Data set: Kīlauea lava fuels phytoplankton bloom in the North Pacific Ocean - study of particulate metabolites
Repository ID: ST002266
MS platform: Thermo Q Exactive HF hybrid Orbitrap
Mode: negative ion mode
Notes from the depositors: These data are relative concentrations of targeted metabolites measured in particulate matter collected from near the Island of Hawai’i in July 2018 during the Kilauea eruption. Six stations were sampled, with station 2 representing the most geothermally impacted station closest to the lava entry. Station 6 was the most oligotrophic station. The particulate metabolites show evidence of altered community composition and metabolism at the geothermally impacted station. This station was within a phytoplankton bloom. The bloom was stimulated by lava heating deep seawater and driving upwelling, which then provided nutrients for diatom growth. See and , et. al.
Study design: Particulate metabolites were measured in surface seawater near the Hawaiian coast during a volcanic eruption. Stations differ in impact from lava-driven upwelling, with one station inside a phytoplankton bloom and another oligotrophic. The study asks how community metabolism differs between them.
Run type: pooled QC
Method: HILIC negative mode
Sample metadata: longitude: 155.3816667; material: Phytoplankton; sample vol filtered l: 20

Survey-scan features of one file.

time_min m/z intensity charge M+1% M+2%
4.03 192.913 1.5e5 - - -
4.03 171.138 1.3e5 - - -
4.06 277.010 9.5e4 - - -
4.06 428.837 6.9e4 - - -
4.07 60.967 1.1e5 - - -
4.07 60.974 1.1e5 - - -
4.07 249.098 1.0e5 - - -
4.07 95.951 9.5e4 - - -
4.07 61.006 8.5e4 - - -
4.09 129.055 6.8e4 - - -
4.11 109.040 9.9e4 - - -
4.11 137.027 8.0e4 - - -
4.11 118.926 6.2e4 - - -
4.12 91.029 8.0e4 - - -
4.12 136.936 5.9e4 - - -
4.14 212.132 5.3e4 - - -
4.20 61.027 1.9e5 - - -
4.20 125.899 1.1e5 - - -
4.20 98.024 8.5e4 - - -
4.23 84.950 2.2e5 - - -
4.23 227.743 1.2e5 - - -
4.26 87.008 9.8e4 - - -
4.29 74.993 2.2e5 - - -
4.29 61.017 1.3e5 - - -
4.31 61.010 1.1e5 - - -
4.31 239.113 4.5e4 - - -
4.34 61.036 1.8e5 - - -
4.34 60.957 1.6e5 - - -
4.37 61.027 1.8e5 - - -
4.39 417.116 5.8e4 - - -
4.40 235.121 1.3e5 - - -
4.40 101.023 5.2e4 - - -
4.43 156.996 7.8e4 - - -
4.43 258.146 7.6e4 - - -
4.46 346.872 1.2e5 - - -
4.49 60.957 2.0e5 - - -
4.49 265.148 1.4e5 - - -
4.49 428.837 8.1e4 - - -
4.49 137.027 7.5e4 - - -
4.49 112.998 5.9e4 - - -
